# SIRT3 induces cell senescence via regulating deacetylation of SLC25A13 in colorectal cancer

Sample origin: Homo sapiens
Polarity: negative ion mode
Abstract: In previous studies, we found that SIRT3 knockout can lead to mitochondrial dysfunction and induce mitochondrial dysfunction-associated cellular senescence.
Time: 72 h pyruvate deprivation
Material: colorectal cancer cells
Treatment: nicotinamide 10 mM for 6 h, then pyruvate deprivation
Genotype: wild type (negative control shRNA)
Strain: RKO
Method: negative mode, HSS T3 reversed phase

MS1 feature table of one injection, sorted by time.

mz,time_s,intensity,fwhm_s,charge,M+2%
258.8553,831,3.1e5,10,-,-
203.8433,831,2.9e5,16,-,-
285.7797,831,2.7e5,5,-,-
606.0717,831,2.6e5,17,-,-
172.8617,831,2.5e5,10,-,-
228.8524,831,2.4e5,8,-,-
335.7677,831,1.9e5,7,-,-
125.9270,831,1.9e5,7,-,-
187.8490,831,1.8e5,10,-,-
132.0548,831,1.7e5,18,-,-
131.9136,831,1.6e5,5,-,-
329.8371,831,1.5e5,8,-,-
249.8476,832,8.1e5,5,-,-
259.8764,832,7.7e5,9,-,-
174.9246,832,5.9e5,11,-,-
251.8447,832,5.6e5,6,-,-
494.7875,832,3.2e5,14,-,-
286.8955,832,2.8e5,4,-,-
381.7853,832,1.7e5,8,-,-
218.8156,832,1.2e5,5,-,-
258.9007,832,1.2e5,4,-,-
351.7900,832,1.2e5,14,-,-
106.0392,834,1.2e6,11,-,-
315.9680,834,5.1e5,12,-,-
365.4264,834,1.7e5,8,-,-
121.0388,834,1.7e5,23,-,-
191.9271,834,1.5e5,21,-,-
175.0606,834,1.2e5,16,-,-
323.0272,835,4.5e5,34,-,-
136.9079,835,3.2e5,17,-,-
326.8287,835,2.1e5,20,-,-
110.0341,835,1.8e5,32,-,-
667.9120,835,1.3e5,12,-,-
233.1534,835,1.2e5,43,-,-
338.4671,836,3.3e5,14,-,-
629.9405,836,3.0e5,11,-,-
634.9447,836,2.7e5,11,-,-
148.0498,836,2.5e5,18,-,-
453.7846,836,2.1e5,27,-,-
340.8525,836,2.1e5,17,-,-
139.0494,836,1.5e5,22,-,-
605.4807,836,1.4e5,6,-,-
777.8649,836,1.3e5,7,-,-
258.9147,837,4.1e5,21,-,-
135.9691,837,2.0e5,13,-,-
123.9001,837,1.7e5,20,-,-
316.9685,837,1.4e5,10,-,-
136.8612,837,1.4e5,25,-,-
337.8604,837,1.3e5,21,-,-
699.9237,837,1.2e5,8,-,-
601.0068,837,2.5e5,11,-,-
353.8465,837,2.4e5,15,-,-
375.8417,837,2.0e5,34,-,-
325.8529,837,1.8e5,20,-,-
212.8831,837,1.7e5,18,-,-
316.4697,837,1.4e5,16,-,-
205.9217,837,1.3e5,36,-,-
141.8662,837,1.2e5,41,-,-
335.8604,838,1.9e5,18,-,-
155.8723,838,1.6e5,8,-,-
119.0232,838,1.4e5,22,-,-
224.9074,839,1.2e6,20,-,-
132.8660,839,3.7e5,36,-,-
82.0280,839,3.1e5,35,-,-
134.0453,840,1.7e6,18,-,-
109.0388,840,1.2e6,35,-,-
127.0494,840,1.6e5,21,-,-
214.0455,840,1.3e5,25,-,-
298.8338,840,1.2e5,16,-,-
125.0338,841,5.4e5,23,-,-
107.0232,841,4.3e5,22,-,-
140.0447,841,2.5e5,21,-,-
92.0235,841,2.1e5,21,-,-
206.9202,841,1.8e5,9,-,-
113.9871,841,1.6e5,9,-,-
182.0555,841,1.4e5,17,-,-
168.0397,841,1.4e5,22,-,-
100.9442,841,1.2e5,6,-,-
150.0290,841,1.2e5,19,-,-
91.0018,842,9.5e5,29,-,-
136.0498,842,4.4e5,24,-,-
96.0072,842,4.2e5,25,-,-
86.0229,842,3.7e5,22,-,-
98.9472,842,2.6e5,14,-,-
155.0444,842,2.4e5,22,-,-
164.0448,842,2.2e5,20,-,-
108.0184,842,2.2e5,21,-,-
93.0075,842,1.9e5,18,-,-
138.0290,842,1.6e5,20,-,-
242.8987,843,1.7e5,18,-,-
314.8161,844,2.1e5,38,-,-
221.0665,844,1.2e5,12,-,-
498.7820,845,2.7e5,21,-,-
123.0181,845,2.6e5,21,-,-
152.0447,845,2.3e5,20,-,-
279.8599,845,1.5e5,35,-,-
246.9408,845,1.4e5,15,-,-
166.0605,845,1.4e5,21,-,-
143.0443,845,1.4e5,20,-,-
159.0394,845,1.2e5,18,-,-
213.9151,846,2.0e5,26,-,-
470.7746,846,1.3e5,16,-,-
113.0338,847,4.7e5,28,-,-
157.0237,848,1.4e5,12,-,-
130.0127,849,2.1e5,41,-,-
139.0130,849,1.8e5,46,-,-
180.0398,850,1.8e5,17,-,-
169.0237,850,1.6e5,23,-,-
198.0504,850,1.3e5,16,-,-
96.9677,851,1.3e6,49,-,-
84.0072,851,8.0e5,27,-,-
141.0287,851,5.3e5,37,-,-
129.0286,851,2.5e5,33,-,-
132.0283,851,1.2e5,39,-,-
441.7845,855,1.3e5,14,-,-
134.0453,857,1.8e6,12,-,-
122.0228,862,1.1e6,7,-,-
103.0018,862,2.2e5,39,-,-
100.0021,863,1.3e6,43,-,-
118.0127,863,1.8e5,43,-,-
131.0331,867,7.9e5,6,-,-
119.0331,868,3.5e5,25,-,-
122.0228,869,1.1e6,6,-,-
134.0453,872,1.7e6,16,-,-
122.0228,877,1.2e6,11,-,-
103.9183,879,1.4e6,10,-,-
91.0018,881,1.0e6,32,-,-
127.0130,885,1.4e6,25,-,-
131.0331,885,9.2e5,13,-,-
134.0453,887,1.6e6,7,-,-
103.9183,887,1.3e6,5,-,-
119.0331,887,3.6e5,17,-,-
103.9183,890,1.4e6,9,-,-
96.9677,893,1.1e6,10,-,-
122.0229,896,1.2e6,18,-,-
